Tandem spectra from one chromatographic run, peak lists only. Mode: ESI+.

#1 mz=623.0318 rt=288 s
540.0062 100
623.0324 96
477.9888 39
558.0171 34
475.9931 21
393.9700 19
455.9866 17
413.9759 16
415.9706 14
541.0067 12
331.9534 10
351.9592 9
457.9823 5
289.9430 5
329.9568 5
559.0182 4
478.9872 4
353.9547 4
287.9474 4
373.9635 4
333.9487 4

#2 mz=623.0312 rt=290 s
623.0316 100
540.0065 97
477.9892 40
558.0173 33
393.9705 26
475.9926 25
455.9870 20
331.9536 15
541.0077 13
413.9760 12
415.9716 12
351.9586 10
289.9422 7
457.9845 7
395.9659 5
353.9573 5
269.9367 5
329.9586 5
478.9892 5
287.9464 5
291.9371 4
333.9515 4

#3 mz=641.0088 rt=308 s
602.0211 100
539.9960 27
310.9847 18
115.9649 17
603.0397 17

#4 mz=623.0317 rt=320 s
540.0061 100
623.0318 98
477.9890 40
558.0156 32
393.9709 23
475.9944 21
455.9865 21
413.9761 16
415.9717 14
331.9523 12
541.0103 11
351.9599 9
289.9424 7
457.9803 6
290.9270 5
478.9879 5
353.9567 5
395.9661 5
269.9344 5
287.9471 5
333.9506 5
309.9503 4
329.9573 4
352.9458 4

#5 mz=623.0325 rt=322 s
623.0322 100
540.0057 99
477.9886 36
558.0158 31
393.9708 19
455.9862 19
475.9932 18
413.9763 15
415.9720 14
541.0096 12
331.9528 9
351.9600 8
289.9422 6
457.9812 5
478.9871 5
290.9271 4
395.9647 4
559.0190 4

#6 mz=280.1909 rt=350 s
224.1273 100
280.1902 50
225.1323 12
195.0864 6
150.0894 4
152.1089 3
196.0881 2
105.0729 2
251.1511 2
109.1024 2

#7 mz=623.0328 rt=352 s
623.0314 100
540.0055 99
477.9886 40
558.0168 33
393.9697 21
455.9853 20
475.9941 20
413.9771 18
415.9722 13
541.0077 12
331.9538 11
351.9602 7
457.9826 7
289.9438 6
559.0227 5
353.9562 5
373.9659 4
287.9475 4
269.9356 4
333.9474 4
478.9879 4

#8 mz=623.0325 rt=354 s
623.0322 100
540.0060 97
477.9884 41
558.0169 36
393.9700 24
475.9940 23
455.9871 20
413.9763 15
415.9731 14
541.0074 10
331.9522 9
351.9597 7
457.9858 6
289.9421 5
353.9550 5
478.9867 5
291.9376 5
559.0209 5
269.9391 4
333.9504 4
395.9651 4
287.9489 4
290.9285 4
373.9634 4
329.9567 4

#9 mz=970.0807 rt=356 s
349.0614 100
644.0090 25
350.0648 23
645.0062 7
367.0719 5
390.0855 4
524.2753 3
283.0221 3

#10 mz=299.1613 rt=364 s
158.1923 100
186.2227 79
282.2780 36
95.0874 29
195.1195 20

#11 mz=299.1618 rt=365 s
299.1579 100
158.1877 87
186.2200 58
282.2766 49
151.9809 37
296.8167 37
107.0817 35

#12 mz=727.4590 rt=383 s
727.4590 100
184.0730 2
292.9054 2
644.0273 2
302.1121 2
622.0352 1

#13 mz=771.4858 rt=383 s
771.4872 100
184.0714 5
327.0893 3
167.1025 2
251.0258 2
498.8979 2
682.3156 2

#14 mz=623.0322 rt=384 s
540.0056 100
623.0320 99
477.9888 37
558.0170 34
475.9924 23
455.9873 22
393.9692 22
415.9725 15
413.9749 13
541.0101 11
331.9526 11
351.9617 8
457.9832 7
289.9430 7
353.9571 5
395.9658 5
333.9510 5
290.9268 5
269.9363 4
291.9398 4
247.9326 4
125.9912 4
349.9640 4

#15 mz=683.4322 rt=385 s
683.4341 100
184.0771 3
622.0358 2
248.2130 2
369.1720 1
643.9989 1
155.0693 1
365.8520 1
291.2238 1
625.1246 1
210.1838 1
225.0349 1

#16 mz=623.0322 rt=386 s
623.0322 100
540.0056 95
477.9900 38
558.0165 32
475.9942 22
393.9708 17
455.9872 17
331.9547 14
413.9775 12
415.9736 12
541.0089 11
351.9594 8
457.9855 7
289.9426 6
395.9654 5
333.9501 5
353.9552 5
352.9442 4
287.9472 4
478.9846 4
291.9394 4
416.9611 4
559.0225 4

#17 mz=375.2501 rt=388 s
375.2509 100
315.1938 11
249.1035 4
135.1195 4
330.9107 3
219.8784 3

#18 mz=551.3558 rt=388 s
551.3550 100
184.0733 96
104.1076 10
185.0791 6
258.1164 3
125.0017 3
117.9613 3
367.3186 2
293.2854 2
163.0213 2
532.3791 2
133.9708 2
186.0750 2
98.9854 2
193.1595 2

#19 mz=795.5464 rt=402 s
795.5427 100
133.0840 9
713.9384 9
184.0767 7
752.9698 5
250.8875 5
691.9529 4
735.0276 4
393.2116 4
565.2261 4

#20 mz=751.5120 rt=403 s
751.5178 100
184.0767 6
185.0740 3
133.0840 2
178.1162 2
199.0151 2
395.2002 2
270.1092 2
540.0042 2

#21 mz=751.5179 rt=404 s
751.5167 100
184.0724 9
668.4603 2
712.9142 2
274.9529 2

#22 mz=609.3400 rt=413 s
609.3395 100
607.3235 6
184.0730 5
214.1590 4
201.1609 4
238.0207 3
264.0307 3

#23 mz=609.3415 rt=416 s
609.3397 100
194.0901 3
155.0921 2
169.0965 2
201.1618 2
179.0993 2

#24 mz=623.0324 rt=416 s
623.0316 100
540.0063 95
477.9902 41
558.0164 34
455.9874 21
393.9696 21
475.9953 20
413.9760 14
415.9739 13
541.0096 12
331.9535 11
351.9608 10
353.9560 6
289.9443 5
457.9845 5
478.9896 4
333.9501 4
559.0184 4
373.9646 3

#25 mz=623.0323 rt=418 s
540.0055 100
623.0314 92
477.9883 41
558.0170 29
393.9703 26
475.9952 21
455.9878 18
413.9765 15
415.9731 13
331.9545 13
541.0076 11
351.9607 9
289.9448 8
457.9829 5
559.0193 5
353.9565 5
287.9474 5
291.9392 4
478.9904 4
373.9657 4
290.9244 4
125.9912 4
329.9583 4
274.9332 3

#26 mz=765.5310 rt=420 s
765.5356 100
184.0720 35
185.0737 7
143.0870 5
763.5187 5
96.0903 5
111.0442 4

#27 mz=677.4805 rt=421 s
677.4784 100
184.0717 2
133.0864 1
266.1523 1
117.0941 1
210.0857 1

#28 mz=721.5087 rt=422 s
721.5071 100
184.0752 4
214.1718 2

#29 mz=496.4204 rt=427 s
133.0864 100
283.1730 78
177.1122 39
239.1463 19
284.1765 16
195.1214 15
184.0731 13
311.3084 11
109.1023 9
221.1135 9
197.0801 8
193.0274 8
176.9613 8
293.1902 8
176.1194 8
179.1211 8

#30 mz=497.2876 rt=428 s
497.2847 100
184.0719 5
133.0837 4
134.0942 4
495.2897 3
283.1736 3
348.7932 3
369.2908 3
435.2711 3
384.1710 3
495.5609 3
109.1039 3

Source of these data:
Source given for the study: Chordata
Mass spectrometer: maXis
Animal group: fish
Extract: methanol (100%)
Health: no disease reported
Method: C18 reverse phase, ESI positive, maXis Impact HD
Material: feces (bile acid extract)
Dataset: TEST Bile Acids
